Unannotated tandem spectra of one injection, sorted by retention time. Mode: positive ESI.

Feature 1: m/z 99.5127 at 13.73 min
mz,intensity
78.9998,13
80.9396,6
83.9374,8
84.9470,12
88.0044,100
89.0025,19
97.0116,50
98.0097,17

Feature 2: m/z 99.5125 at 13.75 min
mz,intensity
78.9977,7
79.9969,8
83.9987,7
88.0047,100
89.0018,20
91.9882,7
93.0016,16
94.0008,6
97.0101,90
98.0085,29

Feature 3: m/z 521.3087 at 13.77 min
mz,intensity
147.0642,6
149.0450,16
150.0431,4
167.0570,4
223.0626,11
224.0559,4
225.0433,13
227.0364,5
248.9854,8
265.0221,5
281.0520,10
282.0577,5
283.0370,6
299.0625,52
300.0646,7
301.0590,7
315.1364,4
326.9666,7
328.9789,4
343.0089,4
344.9766,6
359.0284,4
415.0376,6
416.0380,3
503.1027,5
504.0956,5
519.2911,4
521.3078,100

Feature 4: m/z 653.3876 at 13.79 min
mz,intensity
139.0801,3
154.9978,3
167.0535,3
180.0069,3
199.0606,3
207.0362,5
209.1121,3
225.0426,12
227.0197,3
239.0907,3
283.0468,3
344.9876,3
355.0712,3
359.0367,3
360.0251,3
361.0208,3
403.1889,3
415.0458,6
429.0947,7
430.0923,3
476.0159,3
502.9969,3
541.2663,3
573.1401,3
581.2914,3
637.0856,4
651.3905,3
653.3917,100

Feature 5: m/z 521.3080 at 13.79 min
mz,intensity
149.0460,11
167.0547,7
190.9961,4
207.0341,6
209.0275,4
223.0642,11
224.0663,4
225.0407,10
226.0437,6
227.0297,5
239.1020,5
271.1418,3
281.0503,12
282.0490,5
299.0629,39
300.0645,13
301.0575,6
301.1153,3
302.0508,6
326.9641,5
328.9615,3
360.0279,3
416.0454,3
417.0528,4
503.0848,3
518.2664,3
519.3701,3
521.3079,100

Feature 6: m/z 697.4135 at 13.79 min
mz,intensity
147.0675,4
149.0490,4
191.9021,4
209.0751,4
215.0204,3
219.1210,4
227.0921,4
239.0986,5
266.9922,3
283.0419,3
285.0081,3
299.0574,3
300.0664,3
305.1640,3
315.1521,3
333.8706,3
356.0662,4
356.9187,3
369.1908,3
387.3145,3
401.0682,3
402.3469,3
445.1292,3
460.9830,3
503.1055,7
685.5099,3
695.4023,5
697.4135,100

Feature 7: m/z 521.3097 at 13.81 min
mz,intensity
149.0427,6
155.9853,4
167.0541,9
190.9005,4
191.0007,4
207.0332,11
209.0108,5
210.1193,6
221.0851,4
223.0668,21
224.0630,5
225.0436,24
239.1052,4
265.0205,9
281.0511,18
283.0446,6
299.0626,44
300.0589,13
301.0599,6
326.9715,4
344.9767,10
358.9928,4
359.0317,10
415.0360,6
417.0264,4
504.1165,4
519.3585,4
521.3089,100

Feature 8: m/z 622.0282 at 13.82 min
mz,intensity
161.9465,3
167.9373,5
207.9602,4
210.9322,2
212.9129,4
225.9323,4
227.9258,5
245.9333,5
246.9210,4
247.9306,6
267.9405,3
271.9310,3
274.9313,2
289.9407,3
292.9205,3
331.9449,3
333.9489,3
349.9670,6
371.9713,2
393.9711,4
413.9732,3
435.9722,2
475.9930,4
477.9866,5
540.0076,13
558.0167,5
619.4491,3
622.0289,100

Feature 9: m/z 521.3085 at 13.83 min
mz,intensity
149.0457,7
156.1682,3
167.0570,11
190.9986,4
207.0331,11
223.0649,19
225.0400,17
226.0413,4
239.0967,7
269.0441,4
281.0521,11
282.0580,5
283.0483,10
297.0888,4
299.0602,54
300.0667,5
326.9606,6
344.9740,9
346.9771,3
359.0273,9
360.0237,5
415.0411,12
417.0413,4
429.0915,6
477.3951,4
503.1040,3
504.1302,3
521.3103,100

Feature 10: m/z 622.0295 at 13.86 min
mz,intensity
164.9593,6
185.9512,3
190.9010,6
212.9181,3
229.9259,3
232.9216,3
243.9449,4
245.9347,4
246.9360,3
267.9398,3
269.9380,5
270.9192,3
287.9385,3
311.9471,3
316.9521,3
324.9907,4
329.9653,3
331.9563,7
355.9301,3
373.9605,3
393.9661,8
413.9751,3
414.9754,3
477.9961,3
540.0176,11
558.0280,5
619.4072,7
622.0295,100

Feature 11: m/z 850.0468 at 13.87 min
mz,intensity
75.0256,5
153.0729,5
184.0745,11
223.0653,5
226.9188,4
227.9303,6
234.9405,5
239.0827,5
281.0541,11
285.0197,6
299.0624,9
355.0674,6
356.0688,6
357.0715,5
360.0352,4
372.1121,6
725.9937,4
807.9986,100
808.9979,17
810.0121,7
850.0392,7

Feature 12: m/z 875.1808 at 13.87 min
mz,intensity
149.0449,57
167.0569,47
207.0322,26
221.0828,30
223.0666,20
225.0440,24
239.0952,79
247.1088,17
267.0034,22
281.0525,22
285.0126,38
286.0082,23
299.0603,64
300.0662,19
301.0710,16
341.0211,27
355.0722,100
356.0709,18
359.0286,44
415.0317,27
429.0957,38
430.0914,23
460.9446,28
475.0082,28
563.0723,18
637.0883,36
638.0906,17
873.5056,22

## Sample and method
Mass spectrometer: maXis 4G
This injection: run type: blank
Study: Nobel twin study blood plasma
